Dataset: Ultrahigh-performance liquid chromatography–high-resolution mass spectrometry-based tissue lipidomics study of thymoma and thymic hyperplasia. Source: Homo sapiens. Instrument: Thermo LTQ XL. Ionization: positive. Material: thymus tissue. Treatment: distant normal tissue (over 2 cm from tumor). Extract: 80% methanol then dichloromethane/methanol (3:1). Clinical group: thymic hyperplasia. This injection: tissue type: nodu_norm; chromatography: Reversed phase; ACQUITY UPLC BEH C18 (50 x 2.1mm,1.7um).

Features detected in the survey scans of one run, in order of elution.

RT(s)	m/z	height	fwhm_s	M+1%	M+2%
469	334.112	2.8e3	56	-	-
469	694.495	2.7e3	9	-	-
470	836.616	1.1e4	17	55	20
470	198.274	9.4e3	39	-	-
470	607.377	4.0e3	6	-	-
470	608.377	3.6e3	13	-	-
470	385.339	3.0e3	11	-	-
470	658.540	2.8e3	12	-	-
471	102.130	4.2e3	11	-	-
471	702.411	3.1e3	8	-	-
471	708.565	2.9e3	7	-	-
472	668.618	1.3e4	14	-	-
472	283.019	4.6e3	55	-	-
472	800.556	4.3e3	6	-	-
472	607.368	3.3e3	25	-	-
472	339.335	3.0e3	31	-	-
472	837.631	3.0e3	10	-	-
473	110.060	5.9e3	18	-	-
474	638.586	4.0e3	10	49	-
474	111.055	3.0e3	82	-	-
475	270.207	2.9e3	36	-	-
477	664.601	4.6e3	11	54	-
477	384.370	4.3e3	40	-	-
477	551.300	3.9e3	18	-	-
477	168.016	2.9e3	18	-	-
478	181.101	3.5e3	27	-	-
478	966.059	3.2e3	10	-	-
478	314.269	3.0e3	89	-	-
479	385.342	3.8e3	7	-	-
480	471.415	2.9e3	159	-	-
481	608.524	2.4e4	16	34	-
481	636.554	8.4e3	12	-	-
481	118.122	3.3e3	53	-	-
481	156.138	2.7e3	7	-	-
482	520.508	4.0e4	9	28	-
482	429.357	5.7e3	13	-	-
482	788.543	3.7e3	35	-	-
482	176.107	2.7e3	6	-	-
483	384.337	1.4e4	19	-	-
483	429.395	1.2e4	28	31	-
483	429.423	7.1e3	21	-	-
484	560.500	1.3e4	11	-	-
484	921.858	1.2e4	12	66	-
484	338.327	7.5e3	16	-	-
484	1076.033	6.9e3	7	51	-
484	722.509	6.2e3	13	-	-
484	178.159	3.1e3	8	-	-
484	198.124	2.8e3	16	-	-
485	384.356	1.4e4	78	-	-
485	538.503	7.6e3	13	-	-
485	752.559	6.1e3	13	61	-
485	943.841	5.3e3	12	57	-
485	734.494	4.4e3	15	-	-
485	576.474	4.2e3	7	-	-
485	430.420	3.6e3	15	-	-
485	738.580	3.4e3	12	-	-
485	816.496	2.8e3	13	-	-
486	734.616	1.3e4	9	-	-
486	508.581	1.2e4	14	40	-
486	734.523	1.0e4	18	-	-
486	384.364	6.4e3	8	-	-
486	734.478	4.9e3	17	-	-
486	442.399	4.0e3	23	-	-
486	413.382	3.6e3	10	-	-
486	274.018	3.1e3	20	-	-
487	734.645	5.1e3	11	-	-
487	100.075	4.0e3	11	-	-
487	385.338	3.3e3	12	-	-
488	756.550	1.4e4	11	35	-
488	183.645	5.8e3	14	-	-
488	561.503	4.6e3	11	-	-
489	338.331	7.7e3	50	-	-
489	611.188	5.1e3	11	-	-
489	384.325	5.0e3	59	-	-
489	772.524	3.3e3	23	-	-
489	730.537	2.9e3	5	-	-
490	338.335	8.2e3	13	-	-
490	200.136	7.6e3	5	-	-
490	385.342	6.3e3	15	-	-
490	700.560	5.7e3	12	-	-
490	429.366	5.0e3	24	-	-
490	798.599	5.0e3	20	66	-
490	429.430	4.4e3	6	-	-
490	748.525	4.0e3	14	-	-
490	142.026	2.7e3	16	-	-
491	735.597	1.1e4	18	-	-
491	386.762	4.0e3	18	-	-
491	818.520	3.6e3	16	-	-
491	190.106	3.5e3	8	-	-
492	792.552	2.3e4	12	44	-
492	273.494	6.2e3	28	-	-
492	180.081	4.9e3	22	-	-
492	166.086	3.7e3	10	-	-
492	749.530	3.3e3	13	-	-
492	432.237	3.1e3	80	-	-
492	851.546	2.9e3	6	-	-
493	384.339	1.3e4	7	-	-
493	200.138	9.3e3	19	-	-
493	160.181	3.5e3	14	-	-
494	137.045	7.1e3	19	-	-
494	780.589	4.0e3	13	-	-
494	279.094	2.7e3	25	-	-
494	760.520	2.1e4	12	-	-
494	198.269	1.3e4	8	-	-
494	768.552	1.3e4	12	57	-
494	760.663	1.3e4	13	-	-
494	760.719	7.8e3	12	46	-
494	736.595	7.2e3	9	-	-
494	760.466	7.2e3	17	-	-
494	429.379	6.4e3	28	-	-
494	761.491	5.4e3	12	-	-
494	384.322	5.2e3	24	-	-
494	139.050	3.2e3	23	-	-
495	564.534	2.5e4	11	28	-
495	700.547	2.1e4	10	39	-
495	760.490	1.0e4	6	60	-
495	760.700	9.2e3	11	-	-
495	760.766	4.8e3	4	-	-
495	400.271	4.2e3	13	-	-
495	845.538	3.3e3	12	-	-
495	717.527	2.9e3	6	-	-
496	190.149	1.2e4	16	-	-
496	728.582	1.2e4	12	-	-
496	174.128	6.3e3	7	-	-
496	384.371	4.9e3	49	-	-
496	779.555	4.6e3	7	-	-
496	760.886	3.4e3	10	-	-
496	198.191	3.2e3	32	-	-
496	339.331	3.0e3	6	-	-
497	761.613	2.5e4	20	-	-
497	761.524	1.1e4	11	-	-
497	876.552	9.2e3	17	-	-
497	800.548	5.7e3	20	-	-
497	401.410	5.3e3	20	-	-
497	762.559	4.5e3	10	-	-
497	790.672	4.2e3	26	-	-
497	429.432	4.0e3	12	-	-
497	763.027	3.4e3	12	-	-
497	1144.928	3.3e3	7	-	-
497	849.565	3.2e3	4	-	-
497	121.120	3.2e3	33	-	-
497	198.354	2.9e3	32	-	-
498	782.566	4.2e4	15	35	-
498	198.272	1.6e4	19	-	-
498	810.632	1.0e4	7	70	-
498	844.535	8.3e3	14	-	-
498	944.541	7.2e3	8	51	-
498	798.539	6.6e3	22	-	-
498	338.322	6.2e3	52	-	-
498	966.085	5.4e3	21	-	-
498	810.665	5.2e3	5	-	-
498	190.400	5.2e3	17	-	-
498	760.850	4.7e3	6	-	-
498	761.703	4.4e3	12	-	-
498	810.532	4.3e3	13	-	-
498	287.074	3.6e3	17	-	-
498	730.540	2.7e3	14	-	-
499	761.637	1.1e4	14	-	-
499	399.770	1.1e4	15	-	-
499	760.417	6.2e3	14	90	-
499	810.544	5.8e3	9	-	-
499	916.545	5.3e3	11	-	-
499	760.456	5.2e3	17	120	-
499	760.375	4.8e3	8	154	-
499	256.264	3.7e3	44	-	-
499	760.773	3.6e3	15	-	-
499	760.905	3.5e3	10	-	-
499	828.558	3.2e3	10	-	-
499	761.436	2.8e3	7	-	-
500	760.655	1.9e4	16	35	-
500	761.553	1.8e4	16	-	-
500	760.688	1.1e4	12	45	-
500	757.622	1.1e4	15	46	-
500	761.544	1.1e4	13	-	-
500	200.141	1.1e4	10	-	-
500	429.373	9.5e3	20	-	-
500	760.495	9.0e3	12	-	-
500	761.661	8.9e3	16	-	-
500	832.580	6.7e3	12	-	-
500	848.557	6.7e3	13	-	-
500	572.441	6.2e3	25	-	-
500	729.586	6.1e3	15	-	-
500	877.558	5.8e3	14	-	-
500	241.524	3.9e3	21	-	-
500	926.571	3.2e3	5	-	-
500	360.362	3.0e3	25	-	-
500	202.653	3.0e3	12	-	-
500	131.118	2.7e3	6	-	-
501	760.621	4.3e4	7	-	-
501	789.667	9.6e3	16	-	-
501	200.143	8.0e3	9	-	-
501	738.542	6.9e3	15	-	-
501	780.058	4.9e3	16	-	-
501	232.049	3.5e3	17	-	-
501	796.585	3.2e3	15	-	-
501	760.285	3.2e3	10	-	-
502	598.503	6.1e3	15	39	-
502	626.535	5.5e3	15	-	-
502	339.336	4.5e3	28	-	-
502	117.102	3.5e3	15	-	-
502	618.295	3.4e3	21	-	-
502	334.112	3.1e3	12	-	-
502	178.159	2.9e3	16	-	-
502	209.097	2.9e3	14	-	-
502	190.105	2.8e3	45	-	-
503	452.482	4.2e4	11	26	-
503	231.116	7.5e3	24	-	-
503	835.820	3.1e3	8	-	-
503	783.635	3.0e3	13	-	-
504	384.366	6.4e3	33	-	-
504	428.392	4.4e3	64	-	-
504	762.564	3.6e3	11	-	-
504	133.105	3.3e3	15	-	-
505	157.134	5.5e3	35	-	-
505	794.569	4.8e3	21	-	-
505	676.680	4.0e3	24	-	-
505	424.778	3.3e3	13	-	-
505	1048.799	3.0e3	10	-	-
505	171.067	2.7e3	4	-	-
506	760.555	2.0e4	11	-	-
506	430.396	3.0e3	13	-	-
507	810.649	5.6e3	15	-	-
507	1046.803	4.6e3	11	-	-
507	307.055	2.8e3	7	-	-
508	385.342	5.3e3	18	-	-
508	613.478	3.3e3	12	-	-
509	636.555	1.0e4	13	62	-
509	787.572	3.9e3	8	-	-
509	383.400	3.2e3	18	-	-
510	772.611	2.9e3	9	-	-
510	229.199	2.8e3	37	-	-
510	629.453	2.7e3	10	-	-
511	796.621	4.4e3	13	78	-
512	286.238	3.2e3	60	-	-
514	760.534	6.1e3	12	-	-
514	639.495	4.2e3	18	-	-
514	409.017	3.7e3	60	-	-
514	385.360	3.6e3	14	-	-
514	729.585	3.4e3	12	-	-
515	662.571	2.0e4	15	34	-
515	756.590	4.6e3	18	-	-
515	429.433	3.9e3	12	-	-
515	655.469	3.0e3	20	-	-
516	384.337	1.4e4	19	40	-
516	430.420	3.6e3	16	-	-
516	735.545	2.9e3	15	-	-
516	274.018	2.7e3	26	-	-
516	788.541	2.7e3	10	-	-
517	537.534	1.3e4	12	24	-
517	582.592	1.2e4	11	-	-
517	761.559	7.0e3	17	-	-
519	168.016	3.2e3	30	-	-
519	119.089	3.1e3	23	-	-
519	133.105	2.8e3	8	-	-
520	760.556	1.5e4	22	-	-
520	429.381	6.3e3	28	-	-
520	966.104	4.2e3	7	-	-
520	383.335	3.9e3	42	-	-
520	757.594	3.4e3	12	-	-
520	618.307	2.9e3	7	-	-
521	760.635	5.7e3	17	-	-
521	583.596	4.5e3	13	-	-
521	538.537	4.2e3	15	-	-
521	428.384	4.1e3	70	-	-
521	760.512	4.1e3	9	-	-
521	423.309	3.8e3	11	-	-
521	212.149	3.8e3	33	-	-
521	142.026	3.3e3	48	-	-
522	786.649	1.4e4	12	48	-
522	429.385	8.2e3	12	-	-
522	652.550	6.7e3	16	-	-
522	809.597	3.1e3	11	-	-
523	200.141	7.9e3	17	-	-
523	762.612	5.2e3	10	-	-
523	786.485	4.7e3	20	-	-
523	787.540	3.7e3	7	-	-
524	624.518	9.2e3	13	42	-
524	786.703	6.0e3	16	53	-
524	611.188	4.1e3	13	63	-
524	870.552	4.1e3	14	-	-
524	118.122	4.0e3	26	-	-
524	692.521	3.5e3	13	-	-
524	782.581	3.5e3	11	-	-
524	384.321	3.1e3	8	-	-
524	352.321	2.9e3	40	-	-
524	241.532	2.8e3	10	-	-
524	844.534	2.7e3	24	-	-
525	429.396	1.3e4	19	24	-
525	786.676	1.1e4	13	51	-
525	753.561	8.1e3	14	-	-
525	786.524	7.9e3	12	47	-
525	196.653	7.6e3	18	-	-
525	786.508	5.2e3	18	-	-
525	760.658	4.6e3	13	-	-
525	786.495	4.6e3	13	-	-
525	970.556	4.3e3	12	-	-
525	432.237	3.2e3	36	-	-
525	573.445	3.1e3	12	-	-
526	738.543	2.2e4	11	-	-
526	786.555	1.2e4	18	-	-
526	786.545	7.4e3	20	-	-
526	786.684	5.9e3	21	-	-
526	824.554	4.1e3	10	-	-
526	786.745	4.1e3	11	-	-
526	786.459	3.3e3	10	-	-
526	786.472	3.2e3	17	-	-
527	767.686	1.8e4	61	52	15
527	808.580	1.7e4	15	62	-
527	902.568	5.8e3	14	67	-
528	412.777	6.0e3	13	-	-
528	780.633	5.0e3	53	-	-
528	800.558	5.0e3	19	-	-
528	966.123	4.8e3	12	-	-
528	598.503	3.4e3	17	-	-
528	196.904	3.4e3	20	-	-
528	339.326	3.0e3	37	-	-
528	793.068	2.9e3	28	-	-
528	161.107	2.9e3	28	-	-
529	739.546	9.1e3	12	-	-
529	423.306	7.2e3	24	-	-
529	787.557	6.9e3	11	-	-
529	764.638	4.6e3	55	-	-
529	787.661	3.9e3	14	-	-
529	721.547	3.7e3	9	-	-
529	413.381	2.9e3	22	-	-
530	786.668	1.2e4	14	-	-
530	786.535	1.2e4	19	27	-
530	200.143	8.5e3	14	-	-
530	786.720	5.1e3	18	-	-
530	675.675	4.6e3	53	69	-
530	871.556	3.5e3	17	-	-
530	942.559	3.0e3	16	-	-
530	669.621	2.9e3	14	-	-
530	315.472	2.7e3	13	-	-
531	760.620	1.2e4	6	-	-
531	786.692	7.7e3	13	-	-
531	728.603	5.7e3	14	56	-
531	384.378	3.6e3	7	-	-
531	810.646	3.0e3	5	-	-
532	786.628	3.2e4	20	41	-
532	540.534	2.3e4	11	33	-
532	749.588	8.2e3	14	-	-
532	728.600	5.4e3	13	59	-
532	380.316	3.5e3	51	-	-
533	764.558	5.9e3	12	-	-
533	384.369	5.7e3	15	-	-
533	768.524	4.1e3	6	-	-
533	181.102	3.9e3	27	-	-
533	198.350	2.8e3	18	-	-
534	384.337	1.4e4	9	-	-
534	796.572	4.7e3	11	-	-
534	585.591	3.2e3	7	-	-
535	748.584	1.5e4	17	-	-
535	658.540	1.4e4	11	42	-
535	809.651	6.0e3	17	-	-
535	790.533	5.3e3	11	72	-
535	682.486	3.8e3	40	-	-
535	286.238	3.3e3	39	-	-
536	384.357	1.5e4	55	-	-
536	429.418	1.3e4	20	-	-
536	198.268	1.2e4	33	-	-
536	428.337	6.8e3	20	-	-
536	415.389	5.4e3	20	-	-
536	686.570	5.0e3	13	-	-
536	966.152	4.4e3	9	-	-
536	176.107	4.2e3	29	-	-
536	810.627	3.8e3	9	-	-
536	119.089	3.7e3	71	-	-
536	660.555	3.6e3	12	-	-
536	296.186	2.8e3	68	-	-
536	315.482	2.7e3	13	-	-
537	794.568	3.9e4	13	45	-
537	787.575	6.5e3	6	-	-
537	198.189	2.7e3	18	-	-
538	338.335	5.7e3	19	-	-
538	218.061	3.2e3	32	-	-
538	344.228	2.8e3	25	-	-
539	384.336	1.0e4	8	-	-
539	200.145	7.7e3	10	-	-
539	550.626	3.6e3	19	-	-
539	334.112	2.8e3	58	-	-
539	766.534	2.7e3	5	-	-
541	133.105	3.4e3	27	-	-
541	270.207	2.8e3	12	-	-
542	284.295	3.8e3	33	-	-
542	279.094	3.2e3	37	-	-
543	738.624	3.3e3	14	-	-
544	734.623	4.3e3	18	-	-
544	302.306	3.6e3	28	-	-
544	117.102	3.1e3	52	-	-
545	797.623	3.4e3	20	-	-
545	736.542	3.0e3	17	-	-
546	385.337	3.9e3	6	-	-
547	733.622	1.0e4	13	-	-
547	800.555	3.6e3	15	-	-
547	186.149	2.8e3	122	-	-
548	200.139	6.3e3	15	-	-
548	300.202	2.8e3	20	-	-
549	124.039	3.6e3	13	-	-
549	786.531	2.8e3	13	-	-
